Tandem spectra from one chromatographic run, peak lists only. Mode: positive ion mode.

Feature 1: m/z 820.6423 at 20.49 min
- 146.982		209
- 184.073		1000
- 198.089		88
- 478.332		122
- 504.345		203
- 577.519		117
- 599.504		99
- 637.510		65
- 723.497		43
- 798.533		69

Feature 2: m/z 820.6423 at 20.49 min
- 184.097		96
- 478.442		37
- 504.317		141
- 505.411		38
- 637.542		63
- 761.477		390
- 762.607		297
- 782.580		1000
- 783.599		277
- 820.633		126

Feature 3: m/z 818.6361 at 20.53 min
- 184.117		155
- 478.392		97
- 504.359		401
- 505.418		114
- 675.918		169
- 676.855		234
- 677.622		220
- 759.772		204
- 760.670		1000
- 782.636		91

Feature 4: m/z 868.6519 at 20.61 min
- 146.982		598
- 504.345		381
- 506.359		445
- 526.327		1000
- 603.525		190
- 625.517		507
- 627.525		189
- 649.515		214
- 749.501		249
- 808.574		226

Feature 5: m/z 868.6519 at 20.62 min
- 504.354		58
- 506.473		26
- 526.366		93
- 783.682		56
- 808.666		203
- 809.805		87
- 810.719		1000
- 832.757		50
- 833.778		28
- 868.661		387

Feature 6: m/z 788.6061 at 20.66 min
- 184.063		1000
- 185.040		265
- 186.071		94

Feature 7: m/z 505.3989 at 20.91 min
- 253.155		102
- 311.159		98
- 445.293		160
- 447.303		1000
- 449.547		117
- 461.503		95
- 487.584		440
- 488.423		411
- 496.487		255
- 497.222		578

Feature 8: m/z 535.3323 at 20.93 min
- 235.043		94
- 273.107		138
- 291.095		211
- 329.147		931
- 367.184		33
- 385.216		207
- 423.226		54
- 441.276		1000
- 479.243		702

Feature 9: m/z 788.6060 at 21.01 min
- 184.036		1000
- 185.036		275
- 186.040		99
- 729.551		51
- 730.610		29
- 770.568		23

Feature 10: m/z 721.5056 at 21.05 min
- 184.061		1000
- 185.139		304
- 565.524		278
- 597.515		435
- 607.301		311
- 636.289		248
- 661.883		297
- 663.467		659
- 702.534		293
- 704.335		305

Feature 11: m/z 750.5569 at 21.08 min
- 125.000		28
- 184.073		1000
- 185.077		207
- 186.078		69
- 551.316		29

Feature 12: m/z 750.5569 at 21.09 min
- 184.034		1000
- 185.033		275
- 186.131		54
- 364.178		43
- 450.272		33
- 625.559		75
- 626.546		81
- 662.516		41
- 663.555		134
- 664.453		82

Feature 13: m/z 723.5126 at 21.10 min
- 599.546		149
- 607.431		50
- 608.453		65
- 663.480		464
- 664.521		1000
- 665.301		40
- 705.670		126
- 706.559		157

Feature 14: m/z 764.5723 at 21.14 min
- 102.128		1000
- 184.073		53

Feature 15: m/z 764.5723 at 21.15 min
- 184.100		1000
- 185.135		344
- 378.401		402
- 387.351		293
- 404.346		396
- 583.664		270
- 601.552		247
- 663.519		933
- 746.617		907
- 747.577		393

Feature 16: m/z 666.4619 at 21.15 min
- 304.226		91
- 441.210		137
- 442.211		92
- 496.270		312
- 497.272		964
- 498.275		1000
- 552.327		76
- 553.335		526
- 554.338		943
- 610.400		281

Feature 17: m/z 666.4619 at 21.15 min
- 553.393		77
- 554.334		101
- 608.543		33
- 609.440		294
- 610.394		1000

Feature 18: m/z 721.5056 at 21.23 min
- 184.050		1000
- 185.051		59
- 186.038		64
- 256.224		28
- 401.041		47
- 414.395		24
- 442.275		39
- 505.023		24
- 557.492		53
- 663.785		80

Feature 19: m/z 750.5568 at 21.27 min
- 184.119		345
- 185.112		111
- 625.559		99
- 626.568		140
- 663.531		239
- 690.608		145
- 691.508		1000
- 692.522		202
- 732.527		200
- 733.553		134

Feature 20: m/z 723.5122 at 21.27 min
- 124.999		32
- 184.073		1000
- 185.077		294
- 186.078		165

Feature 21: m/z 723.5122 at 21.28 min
- 183.977		1000
- 185.048		307
- 186.030		171
- 598.549		41
- 599.535		89
- 663.477		88
- 664.430		194
- 665.264		25
- 705.512		233
- 706.531		196

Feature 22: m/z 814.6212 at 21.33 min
- 184.051		1000
- 185.026		269
- 186.036		92
- 755.507		20
- 796.561		37

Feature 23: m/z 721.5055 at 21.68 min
- 107.867		54
- 146.981		86
- 155.026		55
- 184.073		1000
- 185.076		83
- 191.214		55
- 369.417		53
- 449.478		55
- 506.909		54
- 667.497		63

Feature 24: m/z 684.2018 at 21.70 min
- 149.045		201
- 221.085		418
- 225.043		191
- 281.051		189
- 285.010		124
- 341.018		1000
- 355.071		576
- 359.029		468
- 400.985		149
- 429.089		345

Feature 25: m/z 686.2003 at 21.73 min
- 149.045		385
- 221.084		610
- 341.018		929
- 342.018		553
- 343.016		1000
- 355.070		514
- 357.068		490
- 359.029		379
- 361.026		418
- 431.087		360

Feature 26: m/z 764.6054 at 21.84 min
- 184.036		1000
- 185.008		273
- 186.029		75

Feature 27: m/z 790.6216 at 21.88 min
- 184.063		1000
- 185.022		252
- 186.044		82
- 747.510		44
- 790.623		116

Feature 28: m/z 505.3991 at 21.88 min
- 125.000		259
- 163.014		390
- 205.990		175
- 233.092		194
- 312.965		196
- 376.172		188
- 387.111		179
- 447.285		1000
- 465.034		183
- 478.736		183

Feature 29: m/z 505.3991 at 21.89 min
- 294.339		84
- 295.352		96
- 424.305		77
- 445.381		126
- 446.699		108
- 447.427		896
- 487.438		467
- 488.446		320
- 496.692		386
- 505.403		1000

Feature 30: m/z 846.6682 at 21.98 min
- 504.314		255
- 506.429		74
- 787.667		55
- 788.585		1000
- 810.688		108
- 811.701		48
- 828.831		25
- 846.677		156

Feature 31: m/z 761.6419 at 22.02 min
- 184.086		1000
- 185.027		200
- 186.105		44
- 742.651		116
- 743.666		97

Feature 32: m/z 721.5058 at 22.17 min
- 154.887		195
- 184.073		1000
- 189.078		195
- 362.259		154
- 550.575		158
- 580.537		414
- 620.085		162
- 669.669		192
- 694.495		195

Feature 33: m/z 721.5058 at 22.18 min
- 580.545		1000
- 636.402		205
- 660.930		104
- 661.741		260
- 662.799		119
- 663.532		147
- 665.385		118
- 675.029		156
- 685.433		189
- 703.418		680

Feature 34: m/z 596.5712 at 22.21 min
- 153.943		859
- 197.807		918
- 224.901		783
- 302.900		881
- 307.875		844
- 451.665		1000
- 465.101		908
- 482.356		920

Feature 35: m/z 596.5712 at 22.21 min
- 467.374		105
- 536.449		117
- 537.414		159
- 538.547		689
- 560.603		129
- 562.301		132
- 577.722		196
- 578.717		322
- 579.495		1000
- 587.874		227

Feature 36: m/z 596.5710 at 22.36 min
- 281.187		408
- 311.301		488
- 337.313		536
- 367.346		483
- 467.279		484
- 523.333		1000
- 538.539		504
- 577.570		570
- 578.597		863
- 579.540		814

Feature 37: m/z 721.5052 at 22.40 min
- 184.073		1000
- 258.791		313
- 262.876		314
- 311.266		308
- 475.801		383
- 560.468		338
- 563.792		301
- 590.121		302
- 636.518		391
- 667.490		648

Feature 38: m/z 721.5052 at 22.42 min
- 254.300		264
- 465.432		250
- 623.304		305
- 636.479		913
- 661.577		437
- 663.457		812
- 685.552		543
- 702.760		280
- 703.669		1000
- 704.609		778

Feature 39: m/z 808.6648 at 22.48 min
- 146.982		153
- 184.073		1000
- 185.077		244
- 186.078		154
- 198.089		120
- 262.253		213
- 625.573		530
- 673.006		51
- 749.563		222
- 790.478		80

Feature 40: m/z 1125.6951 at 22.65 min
- 544.205		61
- 797.519		54
- 841.518		202
- 899.524		303
- 955.573		946
- 1011.583		1000
- 1040.837		88
- 1062.728		43
- 1064.717		46
- 1067.645		410

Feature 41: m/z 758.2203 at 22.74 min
- 147.066		227
- 149.045		401
- 221.085		453
- 225.043		174
- 281.051		1000
- 299.062		419
- 341.018		686
- 355.070		387
- 359.029		316
- 415.037		480

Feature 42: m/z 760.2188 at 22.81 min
- 149.045		265
- 184.073		1000
- 221.084		205
- 281.051		437
- 283.048		171
- 299.062		170
- 341.018		236
- 342.018		155
- 343.015		168
- 417.034		159

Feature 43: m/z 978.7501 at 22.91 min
- 120.966		141
- 254.248		1000
- 374.207		114
- 375.207		61
- 604.541		123
- 605.534		83
- 626.516		108
- 627.521		83
- 652.604		100
- 978.759		84

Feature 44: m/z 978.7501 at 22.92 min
- 254.222		1000
- 282.292		57
- 374.170		83
- 627.534		170
- 723.541		70
- 724.578		184
- 725.607		92
- 835.768		71
- 943.784		103
- 960.790		65

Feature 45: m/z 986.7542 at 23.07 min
- 254.211		1000
- 282.251		149
- 374.225		20
- 635.525		88
- 731.522		51
- 732.463		124
- 733.506		139

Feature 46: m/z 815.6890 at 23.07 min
- 184.040		1000
- 185.012		279
- 186.045		93
- 796.687		35
- 797.681		279

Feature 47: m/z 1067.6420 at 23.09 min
- 787.332		132
- 843.392		716
- 899.456		902
- 955.518		1000
- 1011.580		186

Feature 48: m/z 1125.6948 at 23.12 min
- 472.248		60
- 771.696		67
- 835.742		65
- 942.870		53
- 1011.912		57
- 1040.782		65
- 1065.914		51
- 1067.785		1000
- 1089.810		54
- 1108.070		120

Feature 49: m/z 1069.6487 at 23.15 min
- 788.338		86
- 789.339		118
- 843.395		59
- 844.397		385
- 845.400		667
- 900.461		373
- 901.463		872
- 956.523		241
- 957.526		1000
- 1013.589		183

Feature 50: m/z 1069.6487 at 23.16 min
- 956.632		43
- 957.549		148
- 1012.861		226
- 1013.617		1000

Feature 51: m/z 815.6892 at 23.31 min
- 184.049		1000
- 185.032		265
- 186.028		88
- 796.756		68
- 797.724		356
- 798.679		31

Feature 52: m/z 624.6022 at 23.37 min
- 239.187		59
- 313.228		188
- 314.360		140
- 368.331		42
- 384.390		59
- 566.649		68
- 568.386		41
- 588.491		73
- 606.428		121
- 624.595		1000

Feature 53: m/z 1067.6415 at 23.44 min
- 843.392		35
- 899.457		201
- 955.519		1000
- 1011.581		119

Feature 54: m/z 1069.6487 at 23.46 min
- 845.397		37
- 900.461		84
- 901.463		197
- 956.523		254
- 957.525		1000
- 1013.588		110

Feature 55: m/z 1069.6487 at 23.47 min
- 956.672		36
- 957.621		138
- 1012.976		261
- 1013.681		1000

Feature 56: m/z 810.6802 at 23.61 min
- 109.012		62
- 121.065		69
- 133.086		102
- 138.166		66
- 184.073		1000
- 262.252		370
- 264.270		99
- 627.592		162
- 656.285		75
- 792.561		63

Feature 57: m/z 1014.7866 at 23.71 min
- 120.966		1000
- 282.279		784
- 374.206		604
- 375.210		316
- 402.238		274
- 491.252		240
- 492.257		218
- 662.555		254
- 733.513		224
- 760.533		263

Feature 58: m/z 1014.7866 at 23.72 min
- 282.259		1000
- 310.296		262
- 374.190		153
- 731.586		103
- 732.600		312
- 733.595		207
- 759.599		267
- 760.605		700
- 761.595		197
- 1014.779		92

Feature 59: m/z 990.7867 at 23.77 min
- 141.950		51
- 254.248		1000
- 282.279		308
- 387.879		49
- 584.518		49
- 639.564		54
- 737.538		64
- 971.630		327
- 972.626		244
- 973.621		99

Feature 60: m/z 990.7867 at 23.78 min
- 254.172		1000
- 254.823		35
- 282.187		433
- 639.525		114
- 709.487		37
- 737.586		82
- 955.683		41
- 972.150		50
- 972.828		96
- 973.816		69

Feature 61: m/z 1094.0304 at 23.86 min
- 112.095		417
- 245.070		437
- 396.133		392
- 487.767		400
- 495.504		431
- 525.549		452
- 556.561		421
- 764.678		496
- 838.073		508
- 1035.769		1000

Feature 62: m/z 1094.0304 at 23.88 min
- 367.243		165
- 467.481		131
- 651.571		775
- 748.554		321
- 749.519		1000
- 750.549		138
- 1033.995		133
- 1035.786		778
- 1074.829		203
- 1075.938		145

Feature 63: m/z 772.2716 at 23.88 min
- 147.066		209
- 149.045		379
- 207.032		300
- 221.084		1000
- 225.043		457
- 239.095		214
- 281.051		435
- 295.103		198
- 299.062		183
- 355.070		93

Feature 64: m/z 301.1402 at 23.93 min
- 155.089		105
- 239.213		113
- 241.115		155
- 245.115		394
- 255.131		142
- 256.890		192
- 259.883		84
- 265.126		150
- 282.258		112
- 283.249		1000

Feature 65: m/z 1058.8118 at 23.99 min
- 310.307		148
- 402.223		329
- 403.298		195
- 651.554		314
- 679.707		122
- 749.475		601
- 775.635		176
- 776.570		758
- 777.535		1000
- 1040.776		111

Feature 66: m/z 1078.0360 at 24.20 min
- 111.877		158
- 120.966		223
- 189.206		147
- 465.490		163
- 605.589		146
- 635.533		256
- 732.497		176
- 733.513		1000
- 737.722		146
- 794.503		163

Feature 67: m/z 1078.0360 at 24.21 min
- 465.425		92
- 466.400		71
- 635.601		202
- 686.659		63
- 731.413		72
- 732.529		324
- 733.518		1000
- 734.658		123
- 1059.741		99
- 1060.741		123

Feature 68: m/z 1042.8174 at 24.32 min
- 310.263		1000
- 402.178		56
- 635.573		52
- 731.428		68
- 732.472		146
- 733.483		119
- 759.502		105
- 760.510		287
- 761.517		74
- 1024.774		40

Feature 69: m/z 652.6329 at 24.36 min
- 297.302		267
- 338.363		483
- 368.309		206
- 371.939		159
- 386.271		171
- 563.076		271
- 594.633		560
- 608.365		161
- 634.585		726
- 635.344		1000

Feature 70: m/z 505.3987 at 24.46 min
- 183.236		158
- 253.087		411
- 419.999		195
- 445.353		217
- 447.329		444
- 469.467		291
- 474.987		178
- 487.483		950
- 488.398		976
- 497.029		1000

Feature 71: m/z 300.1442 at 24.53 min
- 169.066		93
- 186.132		78
- 232.113		118
- 243.903		119
- 245.762		124
- 254.301		133
- 264.000		123
- 269.175		301
- 282.179		842
- 283.307		1000

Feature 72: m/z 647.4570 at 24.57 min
- 147.117		25
- 347.178		100
- 348.182		25
- 385.231		33
- 403.242		26
- 441.293		246
- 442.296		89
- 591.398		52
- 592.402		28
- 647.461		1000

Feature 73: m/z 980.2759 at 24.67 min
- 147.066		276
- 149.045		514
- 221.084		878
- 225.043		340
- 281.051		1000
- 299.062		415
- 341.018		880
- 355.070		663
- 359.029		435
- 415.037		355

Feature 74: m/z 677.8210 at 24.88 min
- 252.270		326
- 253.273		269
- 264.269		1000
- 265.271		571
- 280.262		521
- 282.279		397
- 343.131		579
- 357.144		536
- 434.374		298
- 659.654		499

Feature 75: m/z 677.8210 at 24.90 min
- 341.285		223
- 535.265		36
- 617.467		55
- 619.720		140
- 641.778		52
- 642.843		424
- 647.698		63
- 659.660		597
- 660.617		308
- 661.504		1000

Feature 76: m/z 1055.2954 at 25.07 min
- 281.020		439
- 281.968		145
- 341.069		177
- 355.051		1000
- 356.109		440
- 429.056		388
- 430.043		374
- 503.029		390
- 504.134		324
- 1038.170		229

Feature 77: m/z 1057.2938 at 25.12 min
- 281.090		462
- 282.051		386
- 355.057		946
- 356.061		1000
- 357.092		794
- 429.172		519
- 430.110		456
- 431.106		496
- 505.172		329
- 1040.223		758

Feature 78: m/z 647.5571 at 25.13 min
- 147.117		6
- 291.114		5
- 341.304		6
- 347.177		37
- 385.230		13
- 403.240		10
- 441.292		112
- 591.396		29
- 647.551		1000

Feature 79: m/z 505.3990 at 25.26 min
- 252.995		843
- 389.117		262
- 420.236		423
- 445.079		878
- 447.131		568
- 463.176		481
- 487.552		875
- 488.376		939
- 496.802		1000
- 497.410		869

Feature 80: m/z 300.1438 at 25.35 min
- 116.080		481
- 189.163		237
- 198.005		332
- 214.257		882
- 240.288		749
- 242.087		289
- 245.191		292
- 254.100		271
- 257.985		243
- 283.269		1000

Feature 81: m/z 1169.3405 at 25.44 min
- 508.619		210
- 519.320		1000
- 785.701		695
- 1052.797		313
- 1085.790		368
- 1111.124		236
- 1111.865		304
- 1114.007		594
- 1139.157		263
- 1150.939		607

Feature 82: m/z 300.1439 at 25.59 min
- 159.934		79
- 175.091		44
- 212.252		142
- 240.128		111
- 241.127		198
- 241.930		147
- 245.072		302
- 259.017		47
- 282.203		599
- 283.223		1000

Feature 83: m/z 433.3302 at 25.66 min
- 85.076		408
- 99.067		182
- 127.048		627
- 141.096		850
- 148.969		177
- 275.141		1000
- 289.063		908
- 293.125		212
- 307.124		209
- 416.207		174

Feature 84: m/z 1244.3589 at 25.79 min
- 583.498		271
- 867.585		279
- 1114.130		419
- 1117.343		458
- 1160.738		646
- 1164.776		369
- 1209.915		398
- 1213.011		569
- 1227.089		1000
- 1228.072		328

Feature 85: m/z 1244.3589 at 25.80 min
- 1054.782		85
- 1111.891		142
- 1159.420		99
- 1174.052		106
- 1183.418		94
- 1186.328		143
- 1213.828		115
- 1224.671		113
- 1225.916		1000
- 1226.954		442

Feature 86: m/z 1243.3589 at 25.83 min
- 939.034		78
- 1099.743		79
- 1111.938		82
- 1142.889		82
- 1174.208		93
- 1207.977		84
- 1225.010		1000
- 1225.987		978
- 1227.115		150
- 1235.005		99

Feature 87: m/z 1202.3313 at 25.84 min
- 147.066		291
- 149.045		454
- 207.032		294
- 221.084		883
- 225.043		408
- 281.051		1000
- 299.061		471
- 341.018		843
- 355.070		723
- 359.028		486

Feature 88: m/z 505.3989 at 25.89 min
- 252.992		1000
- 281.136		259
- 283.118		198
- 417.072		220
- 445.232		358
- 447.318		364
- 463.296		308
- 487.436		994
- 488.356		576
- 496.897		359

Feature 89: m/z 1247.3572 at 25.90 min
- 798.724		383
- 1162.623		296
- 1183.989		251
- 1187.045		311
- 1189.241		239
- 1189.967		200
- 1208.757		227
- 1210.960		239
- 1228.946		826
- 1230.040		1000

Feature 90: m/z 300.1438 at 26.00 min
- 106.030		348
- 168.006		132
- 182.210		166
- 197.078		232
- 218.086		123
- 245.148		430
- 265.112		126
- 281.336		288
- 282.196		818
- 283.152		1000

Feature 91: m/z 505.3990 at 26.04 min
- 253.112		1000
- 269.052		146
- 283.100		360
- 390.247		248
- 416.988		249
- 427.499		180
- 447.131		574
- 487.309		703
- 488.315		704
- 496.922		700

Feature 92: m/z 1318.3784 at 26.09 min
- 846.547		529
- 882.929		420
- 986.844		810
- 1084.979		536
- 1260.075		966
- 1260.953		542
- 1261.822		916
- 1267.870		911
- 1288.737		582
- 1302.076		1000

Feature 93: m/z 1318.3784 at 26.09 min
- 905.802		747
- 935.627		533
- 1198.590		490
- 1218.077		656
- 1228.188		419
- 1266.550		361
- 1276.380		1000
- 1283.165		421
- 1299.720		881
- 1301.891		826

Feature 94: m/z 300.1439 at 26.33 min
- 114.139		132
- 158.111		117
- 164.200		151
- 170.927		122
- 199.169		222
- 212.199		126
- 240.730		192
- 243.012		134
- 245.292		128
- 283.168		1000

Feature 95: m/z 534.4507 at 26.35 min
- 186.067		424
- 256.281		263
- 416.153		172
- 474.477		195
- 475.392		240
- 476.194		200
- 477.136		183
- 516.456		870
- 517.358		1000
- 525.667		417

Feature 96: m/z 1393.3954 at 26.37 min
- 1105.196		499
- 1260.612		419
- 1327.729		1000
- 1330.241		511
- 1339.790		346
- 1360.755		596
- 1371.146		314
- 1373.791		449
- 1374.798		355
- 1376.074		737

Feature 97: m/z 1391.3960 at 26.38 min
- 1258.862		180
- 1296.238		242
- 1302.213		258
- 1325.359		213
- 1326.155		663
- 1326.816		186
- 1344.887		261
- 1355.974		246
- 1373.638		1000
- 1374.413		567

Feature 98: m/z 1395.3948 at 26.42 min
- 1143.752		524
- 1201.707		491
- 1252.967		297
- 1331.219		258
- 1335.727		570
- 1357.691		833
- 1359.563		319
- 1361.423		295
- 1378.057		1000
- 1385.978		673

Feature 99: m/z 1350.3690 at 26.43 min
- 280.992		201
- 324.942		158
- 327.005		76
- 340.956		390
- 355.021		826
- 415.005		78
- 429.039		1000
- 503.080		453
- 577.119		56
- 1333.136		89

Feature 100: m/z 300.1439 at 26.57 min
- 240.291		375
- 241.134		195
- 242.039		102
- 245.192		130
- 262.244		149
- 265.087		133
- 266.121		200
- 272.272		113
- 282.250		273
- 283.148		1000

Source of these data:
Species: Homo sapiens
Instrument: LTQ Velos ETD
Material: cerebrospinal fluid
Clinical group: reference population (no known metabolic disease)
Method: lipidomics LC-MS/MS positive mode
Project: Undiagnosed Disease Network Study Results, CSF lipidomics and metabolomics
